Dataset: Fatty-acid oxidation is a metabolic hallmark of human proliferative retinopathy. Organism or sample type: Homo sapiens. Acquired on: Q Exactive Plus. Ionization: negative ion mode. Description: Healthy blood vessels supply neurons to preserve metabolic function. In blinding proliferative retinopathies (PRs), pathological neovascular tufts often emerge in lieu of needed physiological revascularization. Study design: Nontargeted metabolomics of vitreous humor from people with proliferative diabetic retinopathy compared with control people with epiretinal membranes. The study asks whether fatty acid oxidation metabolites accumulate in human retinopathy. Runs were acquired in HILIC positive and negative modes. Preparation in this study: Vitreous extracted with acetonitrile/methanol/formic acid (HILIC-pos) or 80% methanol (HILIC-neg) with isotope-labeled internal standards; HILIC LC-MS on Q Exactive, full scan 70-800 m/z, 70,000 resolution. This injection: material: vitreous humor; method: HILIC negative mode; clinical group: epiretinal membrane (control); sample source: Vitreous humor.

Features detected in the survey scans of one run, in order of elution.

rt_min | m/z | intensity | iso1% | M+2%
11.19 | 136.991 | 4.3e5 | - | -
11.20 | 172.952 | 4.2e5 | - | -
11.21 | 176.043 | 6.8e5 | - | -
11.22 | 212.067 | 1.6e5 | - | -
11.23 | 172.952 | 4.2e5 | - | -
11.24 | 120.022 | 2.7e5 | - | -
11.25 | 76.970 | 1.7e6 | - | -
11.25 | 155.947 | 8.6e5 | - | -
11.26 | 212.085 | 1.9e5 | - | -
11.26 | 89.024 | 1.2e6 | - | -
11.30 | 76.970 | 1.9e6 | - | -
11.30 | 116.929 | 3.9e5 | - | -
11.30 | 89.024 | 1.1e6 | - | -
11.30 | 155.947 | 8.5e5 | - | -
11.30 | 366.559 | 1.5e5 | - | -
11.32 | 95.980 | 6.0e5 | - | -
11.32 | 258.390 | 2.3e5 | - | -
11.33 | 325.019 | 1.6e5 | - | -
11.33 | 116.929 | 3.9e5 | - | -
11.33 | 120.022 | 3.0e5 | - | -
11.35 | 294.943 | 3.1e5 | - | -
11.36 | 155.947 | 8.4e5 | - | -
11.36 | 156.944 | 5.8e5 | - | -
11.36 | 76.970 | 1.8e6 | - | -
11.37 | 136.991 | 4.0e5 | - | -
11.39 | 136.991 | 3.5e5 | - | -
11.39 | 244.357 | 1.8e5 | - | -
11.40 | 76.970 | 1.7e6 | - | -
11.40 | 95.980 | 5.4e5 | - | -
11.41 | 155.947 | 8.9e5 | - | -
11.41 | 172.951 | 4.7e5 | - | -
11.41 | 156.944 | 5.0e5 | - | -
11.41 | 89.024 | 1.2e6 | - | -
11.42 | 212.085 | 1.8e5 | - | -
11.43 | 293.945 | 3.9e5 | - | -
11.43 | 76.970 | 1.7e6 | - | -
11.43 | 172.951 | 4.5e5 | - | -
11.45 | 155.947 | 8.2e5 | - | -
11.45 | 95.980 | 4.3e5 | - | -
11.46 | 76.970 | 1.5e6 | - | -
11.47 | 172.951 | 4.7e5 | - | -
11.51 | 234.922 | 1.8e6 | - | -
11.52 | 249.038 | 1.5e5 | - | -
11.52 | 89.024 | 1.1e6 | 6 | -
11.52 | 95.980 | 4.9e5 | - | -
11.53 | 155.947 | 8.5e5 | - | -
11.53 | 212.086 | 1.8e5 | - | -
11.54 | 136.991 | 3.9e5 | - | -
11.54 | 127.001 | 1.8e5 | - | -
11.54 | 172.950 | 4.6e5 | - | -
11.57 | 88.988 | 1.6e5 | - | -
11.57 | 273.388 | 2.0e5 | - | -
11.59 | 76.970 | 1.5e6 | - | -
11.59 | 89.024 | 1.1e6 | - | -
11.59 | 336.899 | 3.6e5 | - | -
11.59 | 115.004 | 1.7e5 | - | -
11.59 | 136.991 | 3.4e5 | - | -
11.59 | 120.022 | 2.7e5 | - | -
11.60 | 76.970 | 1.8e6 | - | -
11.60 | 89.024 | 1.2e6 | - | -
11.60 | 172.951 | 4.5e5 | - | -
11.61 | 209.542 | 1.5e5 | - | -
11.62 | 76.970 | 1.5e6 | - | -
11.63 | 95.980 | 5.0e5 | - | -
11.64 | 136.991 | 4.1e5 | - | -
11.66 | 311.902 | 1.2e6 | - | -
11.66 | 372.866 | 5.3e5 | - | -
11.66 | 89.024 | 1.1e6 | - | -
11.66 | 376.046 | 2.2e5 | 44 | -
11.69 | 76.970 | 1.7e6 | - | -
11.70 | 140.986 | 1.7e5 | - | -
11.71 | 172.951 | 4.4e5 | - | -
11.72 | 89.024 | 1.1e6 | - | -
11.72 | 120.022 | 2.8e5 | - | -
11.75 | 89.024 | 1.1e6 | - | -
11.77 | 76.970 | 1.7e6 | - | -
11.78 | 89.024 | 1.1e6 | 5 | -
11.78 | 229.039 | 2.6e5 | - | -
11.79 | 172.951 | 4.7e5 | - | -
11.79 | 212.065 | 1.6e5 | - | -
11.80 | 250.361 | 2.2e5 | - | -
11.80 | 89.024 | 1.1e6 | - | -
11.80 | 88.988 | 1.6e5 | - | -
11.81 | 172.951 | 4.4e5 | - | -
11.81 | 412.825 | 2.5e5 | - | -
11.81 | 285.040 | 1.5e5 | - | -
11.84 | 172.950 | 4.4e5 | - | -
11.85 | 352.858 | 5.6e5 | - | -
11.85 | 208.935 | 4.4e5 | - | -
11.85 | 76.970 | 1.8e6 | - | -
11.85 | 89.024 | 1.0e6 | - | -
11.85 | 116.929 | 3.4e5 | - | -
11.85 | 286.912 | 2.8e5 | - | -
11.88 | 156.001 | 2.6e5 | - | -
11.91 | 155.947 | 8.2e5 | - | -
11.91 | 95.980 | 4.8e5 | - | -
11.91 | 172.951 | 4.4e5 | - | -
11.91 | 120.022 | 3.1e5 | - | -
11.92 | 490.802 | 2.4e5 | - | -
11.92 | 430.836 | 8.0e5 | - | -
11.93 | 89.024 | 9.3e5 | - | -
11.94 | 212.084 | 1.6e5 | - | -
11.95 | 89.024 | 9.4e5 | - | -
11.95 | 212.085 | 1.7e5 | - | -
11.96 | 172.951 | 4.4e5 | - | -
11.97 | 235.921 | 2.1e5 | - | -
11.97 | 76.970 | 1.6e6 | - | -
11.97 | 155.947 | 7.9e5 | - | -
11.98 | 212.065 | 1.6e5 | - | -
11.99 | 76.970 | 1.6e6 | - | -
11.99 | 294.889 | 9.0e5 | - | -
12.00 | 95.980 | 5.2e5 | - | -
12.02 | 136.991 | 4.0e5 | - | -
12.04 | 172.952 | 3.7e5 | - | -
12.04 | 89.024 | 1.1e6 | - | -
12.05 | 76.970 | 1.6e6 | - | -
12.05 | 165.051 | 6.3e5 | 28 | -
12.05 | 187.548 | 2.7e5 | - | -
12.05 | 172.951 | 4.5e5 | - | -
12.06 | 76.970 | 1.6e6 | - | -
12.06 | 209.041 | 1.5e6 | 28 | -
12.06 | 156.944 | 5.6e5 | - | -
12.07 | 187.046 | 1.2e6 | - | -
12.08 | 76.970 | 1.6e6 | - | -
12.09 | 136.991 | 3.7e5 | - | -
12.10 | 89.024 | 1.2e6 | - | -
12.11 | 293.891 | 1.3e6 | - | -
12.11 | 371.869 | 8.4e5 | - | -
12.11 | 550.768 | 1.9e5 | - | -
12.11 | 212.085 | 1.6e5 | - | -
12.11 | 165.553 | 1.5e5 | - | -
12.11 | 95.980 | 4.9e5 | - | -
12.12 | 312.899 | 8.8e5 | - | -
12.13 | 172.952 | 3.4e5 | - | -
12.13 | 234.929 | 3.2e5 | - | -
12.14 | 172.950 | 4.1e5 | - | -
12.14 | 432.833 | 2.1e5 | - | -
12.15 | 353.858 | 1.6e5 | - | -
12.15 | 76.970 | 1.5e6 | - | -
12.17 | 76.970 | 1.6e6 | - | -
12.18 | 155.947 | 8.0e5 | - | -
12.19 | 212.085 | 1.6e5 | - | -
12.19 | 136.991 | 4.0e5 | - | -
12.19 | 184.715 | 2.9e5 | - | -
12.19 | 431.836 | 2.6e5 | - | -
12.19 | 366.559 | 1.5e5 | - | -
12.20 | 76.970 | 1.6e6 | - | -
12.20 | 95.980 | 4.5e5 | - | -
12.22 | 172.952 | 3.6e5 | - | -
12.22 | 76.970 | 1.6e6 | - | -
12.24 | 155.947 | 6.7e5 | - | -
12.24 | 156.944 | 5.2e5 | - | -
12.26 | 172.950 | 4.0e5 | - | -
12.26 | 210.932 | 2.1e5 | - | -
12.26 | 76.970 | 1.5e6 | - | -
12.28 | 89.024 | 1.0e6 | - | -
12.28 | 155.947 | 7.5e5 | - | -
12.31 | 89.024 | 1.2e6 | 4 | -
12.31 | 314.929 | 1.6e5 | - | -
12.32 | 243.702 | 5.8e5 | - | -
12.33 | 120.022 | 3.2e5 | - | -
12.35 | 89.024 | 1.2e6 | - | -
12.36 | 76.970 | 1.2e6 | - | -
12.39 | 76.970 | 1.3e6 | - | -
12.40 | 89.024 | 1.2e6 | - | -
12.40 | 172.950 | 4.1e5 | - | -
12.41 | 508.813 | 3.2e5 | - | -
12.42 | 89.024 | 1.2e6 | - | -
12.42 | 95.980 | 4.0e5 | - | -
12.42 | 172.951 | 2.8e5 | - | -
12.43 | 116.929 | 3.0e5 | - | -
12.43 | 448.846 | 2.4e5 | - | -
12.43 | 250.361 | 1.8e5 | - | -
12.45 | 155.947 | 7.7e5 | - | -
12.45 | 184.381 | 6.3e5 | - | -
12.45 | 120.022 | 3.1e5 | - | -
12.46 | 76.970 | 1.5e6 | - | -
12.46 | 116.929 | 3.2e5 | - | -
12.47 | 136.991 | 3.8e5 | - | -
12.47 | 132.996 | 1.7e5 | - | -
12.48 | 155.947 | 7.1e5 | - | -
12.48 | 154.950 | 1.6e5 | 14 | -
12.50 | 155.947 | 6.8e5 | - | -
12.51 | 76.970 | 1.3e6 | - | -
12.51 | 95.980 | 4.1e5 | - | -
12.52 | 89.024 | 1.2e6 | - | -
12.52 | 76.970 | 1.2e6 | - | -
12.54 | 172.950 | 4.1e5 | - | -
12.54 | 165.553 | 1.7e5 | - | -
12.55 | 76.970 | 1.2e6 | - | -
12.55 | 209.542 | 3.9e5 | - | -
12.58 | 187.046 | 1.1e6 | 5 | -
12.58 | 165.051 | 5.8e5 | - | -
12.60 | 267.030 | 1.7e5 | - | -
12.61 | 209.041 | 1.4e6 | 4 | -
12.61 | 155.947 | 7.7e5 | - | -
12.61 | 187.547 | 2.5e5 | - | -
12.65 | 95.980 | 3.8e5 | - | -
12.67 | 213.707 | 1.3e6 | - | -
12.68 | 199.378 | 4.2e5 | 29 | -
12.69 | 155.947 | 6.6e5 | - | -
12.69 | 172.950 | 4.6e5 | - | -
12.69 | 120.022 | 2.6e5 | - | -
12.71 | 155.947 | 6.4e5 | - | -
12.75 | 89.024 | 1.2e6 | - | -
12.76 | 76.970 | 1.3e6 | - | -
12.77 | 313.931 | 4.6e5 | - | -
12.77 | 199.044 | 9.7e5 | - | -
12.77 | 366.058 | 5.3e5 | - | -
12.77 | 156.944 | 4.8e5 | - | -
12.77 | 172.950 | 4.0e5 | - | -
12.77 | 115.040 | 1.6e5 | - | -
12.78 | 228.705 | 8.4e5 | - | -
12.78 | 120.022 | 6.9e5 | - | -
12.79 | 214.042 | 5.8e5 | 25 | -
12.80 | 142.017 | 4.6e5 | - | -
12.80 | 121.030 | 2.4e5 | - | -
12.83 | 89.024 | 1.2e6 | - | -
12.84 | 76.970 | 1.5e6 | - | -
12.87 | 172.951 | 4.0e5 | - | -
12.87 | 136.991 | 3.6e5 | - | -
12.87 | 142.518 | 9.7e5 | - | -
12.88 | 155.947 | 6.8e5 | - | -
12.89 | 172.950 | 4.0e5 | - | -
12.91 | 142.518 | 1.5e6 | - | -
12.92 | 76.970 | 1.4e6 | - | -
12.93 | 311.020 | 1.6e5 | - | -
12.94 | 285.040 | 1.8e5 | - | -
12.95 | 121.024 | 1.9e5 | - | -
12.96 | 76.970 | 1.4e6 | - | -
12.96 | 165.014 | 2.7e5 | - | -
12.96 | 143.020 | 1.8e5 | - | -
12.96 | 331.036 | 1.6e5 | - | -
12.97 | 212.085 | 1.5e5 | - | -
12.98 | 89.024 | 1.0e6 | - | -
12.99 | 121.029 | 2.0e5 | - | -
13.00 | 76.970 | 1.4e6 | - | -
13.00 | 89.024 | 1.0e6 | - | -
13.00 | 95.980 | 4.0e5 | - | -
13.00 | 121.025 | 1.9e5 | - | -
13.02 | 142.518 | 1.6e6 | - | -
13.03 | 76.970 | 1.3e6 | - | -
13.04 | 172.952 | 3.7e5 | - | -
13.04 | 89.024 | 1.2e6 | - | -
13.04 | 155.947 | 6.8e5 | - | -
13.04 | 391.909 | 1.7e5 | - | -
13.06 | 76.970 | 1.3e6 | - | -
13.07 | 172.950 | 4.1e5 | - | -
13.07 | 156.944 | 4.9e5 | - | -
13.08 | 76.970 | 1.3e6 | - | -
13.08 | 136.991 | 3.8e5 | - | -
13.09 | 331.998 | 1.6e5 | - | -
13.11 | 76.970 | 1.4e6 | - | -
13.12 | 89.024 | 1.2e6 | - | -
13.12 | 172.951 | 4.2e5 | - | -
13.13 | 76.970 | 1.4e6 | - | -
13.14 | 155.947 | 7.5e5 | - | -
13.14 | 420.092 | 1.9e5 | - | -
13.15 | 121.030 | 2.3e5 | - | -
13.15 | 244.357 | 1.8e5 | - | -
13.17 | 76.970 | 1.4e6 | - | -
13.17 | 95.980 | 4.2e5 | - | -
13.17 | 76.970 | 1.3e6 | - | -
13.17 | 89.024 | 1.2e6 | - | -
13.17 | 88.988 | 1.5e5 | - | -
13.20 | 155.947 | 7.3e5 | - | -
13.20 | 172.950 | 3.9e5 | - | -
13.21 | 115.004 | 1.5e5 | - | -
13.21 | 76.970 | 1.4e6 | - | -
13.21 | 165.051 | 2.6e5 | - | -
13.23 | 76.970 | 1.5e6 | - | -
13.24 | 95.980 | 4.6e5 | - | -
13.24 | 75.009 | 1.6e5 | - | -
13.24 | 120.022 | 1.3e6 | - | -
13.24 | 212.085 | 1.7e5 | - | -
13.25 | 89.024 | 1.1e6 | 6 | -
13.26 | 76.970 | 1.2e6 | - | -
13.28 | 89.024 | 1.1e6 | - | -
13.28 | 214.376 | 1.5e5 | - | -
13.29 | 76.970 | 1.5e6 | - | -
13.29 | 120.022 | 1.3e6 | - | -
13.29 | 172.951 | 3.8e5 | - | -
13.30 | 89.024 | 9.8e5 | - | -
13.30 | 155.947 | 6.7e5 | - | -
13.31 | 76.970 | 1.5e6 | - | -
13.31 | 75.009 | 1.5e5 | - | -
13.32 | 89.024 | 1.1e6 | - | -
13.34 | 156.944 | 5.0e5 | - | -
13.35 | 155.947 | 7.1e5 | - | -
13.36 | 76.970 | 1.5e6 | - | -
13.36 | 390.965 | 3.0e5 | - | -
13.37 | 120.022 | 8.3e5 | - | -
13.37 | 212.065 | 1.5e5 | - | -
13.41 | 76.970 | 1.4e6 | - | -
13.41 | 136.991 | 3.9e5 | - | -
13.42 | 89.024 | 1.1e6 | - | -
13.45 | 95.980 | 4.6e5 | - | -
13.45 | 155.947 | 7.6e5 | - | -
13.48 | 121.030 | 2.6e5 | - | -
13.48 | 172.950 | 4.5e5 | - | -
13.48 | 244.037 | 1.6e5 | - | -
13.50 | 76.970 | 1.5e6 | - | -
13.50 | 136.991 | 3.5e5 | - | -
13.52 | 89.024 | 1.0e6 | - | -
13.52 | 76.970 | 1.6e6 | - | -
13.52 | 172.951 | 4.0e5 | - | -
13.55 | 120.022 | 5.9e5 | - | -
13.55 | 89.024 | 9.9e5 | 5 | -
13.57 | 172.950 | 3.8e5 | - | -
13.58 | 76.970 | 1.5e6 | - | -
13.58 | 95.980 | 4.6e5 | - | -
13.58 | 89.024 | 1.1e6 | - | -
13.60 | 136.991 | 3.9e5 | - | -
13.63 | 172.950 | 3.9e5 | - | -
13.64 | 76.970 | 1.5e6 | - | -
13.65 | 89.024 | 1.2e6 | - | -
13.65 | 364.562 | 1.7e5 | - | -
13.68 | 76.970 | 1.5e6 | - | -
13.69 | 76.970 | 1.5e6 | - | -
13.72 | 76.970 | 1.7e6 | - | -
13.72 | 89.024 | 1.2e6 | - | -
13.72 | 155.947 | 7.5e5 | - | -
13.72 | 95.980 | 4.9e5 | - | -
13.72 | 172.950 | 4.1e5 | - | -
13.74 | 155.947 | 7.5e5 | - | -
13.74 | 89.024 | 1.2e6 | - | -
13.74 | 95.980 | 5.1e5 | - | -
13.74 | 121.030 | 2.6e5 | - | -
13.75 | 156.944 | 5.3e5 | - | -
13.75 | 136.991 | 4.0e5 | - | -
13.76 | 155.947 | 8.0e5 | - | -
13.76 | 212.065 | 1.8e5 | - | -
13.77 | 136.991 | 3.8e5 | - | -
13.80 | 155.947 | 9.1e5 | - | -
13.83 | 115.004 | 1.7e5 | - | -
13.83 | 155.947 | 8.4e5 | - | -
13.83 | 172.950 | 5.0e5 | - | -
13.83 | 136.991 | 4.1e5 | - | -
13.84 | 89.024 | 1.3e6 | - | -
13.85 | 184.381 | 5.8e5 | - | -
13.86 | 213.075 | 1.5e5 | - | -
13.87 | 95.980 | 5.4e5 | - | -
13.87 | 165.051 | 2.1e5 | - | -
13.88 | 136.991 | 5.0e5 | - | -
13.88 | 172.964 | 4.8e5 | - | -
13.88 | 117.019 | 2.1e5 | - | -
13.88 | 116.929 | 3.6e5 | - | -
13.88 | 233.978 | 3.2e5 | - | -
13.88 | 410.585 | 1.0e6 | 9 | -
13.89 | 243.726 | 1.8e5 | - | -
13.91 | 89.024 | 1.3e6 | - | -
13.91 | 273.053 | 8.1e5 | - | -
13.92 | 234.976 | 2.4e5 | - | -
13.92 | 213.075 | 1.5e5 | - | -
13.92 | 89.024 | 1.4e6 | - | -
13.92 | 273.387 | 4.8e5 | 37 | -
13.92 | 156.005 | 1.5e5 | - | -
13.94 | 89.024 | 1.5e6 | 5 | -
13.94 | 258.390 | 5.1e5 | 56 | -
13.95 | 156.944 | 6.3e5 | - | -
13.95 | 136.991 | 4.6e5 | - | -
13.95 | 140.986 | 1.6e5 | - | -
13.95 | 343.060 | 4.2e5 | - | -
13.95 | 218.963 | 2.3e5 | - | -
13.95 | 173.961 | 2.2e5 | - | -
13.95 | 212.065 | 2.1e5 | - | -
13.95 | 175.035 | 1.6e5 | - | -
13.97 | 175.954 | 2.6e5 | - | -
13.97 | 76.970 | 1.8e6 | - | -
13.97 | 89.024 | 1.5e6 | - | -
13.97 | 411.087 | 3.5e5 | - | -
13.98 | 95.980 | 5.9e5 | - | -
13.98 | 343.561 | 1.7e5 | - | -
13.99 | 108.996 | 4.4e5 | - | -
13.99 | 388.089 | 2.4e5 | - | -
14.00 | 136.991 | 4.8e5 | - | -
14.00 | 95.980 | 5.3e5 | - | -
14.00 | 156.999 | 1.8e5 | - | -
14.02 | 89.024 | 1.7e6 | - | -
14.02 | 172.950 | 4.8e5 | - | -
14.05 | 76.970 | 1.7e6 | - | -
14.08 | 172.968 | 3.8e5 | - | -
14.08 | 214.969 | 2.4e5 | - | -
14.08 | 175.035 | 1.9e5 | - | -
14.08 | 172.970 | 1.6e5 | - | -
14.09 | 89.024 | 1.6e6 | - | -
14.09 | 172.950 | 4.4e5 | - | -
14.09 | 132.996 | 2.4e5 | - | -
14.10 | 108.996 | 6.5e5 | - | -
14.10 | 95.980 | 5.8e5 | - | -
14.11 | 89.024 | 1.5e6 | - | -
14.12 | 89.024 | 1.7e6 | - | -
14.13 | 172.952 | 4.3e5 | - | -
14.14 | 310.036 | 3.5e5 | - | -
14.14 | 108.996 | 8.6e5 | - | -
14.14 | 537.344 | 3.3e5 | - | -
14.14 | 156.001 | 2.8e5 | - | -
14.15 | 89.024 | 1.7e6 | - | -
14.15 | 155.947 | 9.8e5 | - | -
14.15 | 485.313 | 7.9e5 | 23 | -
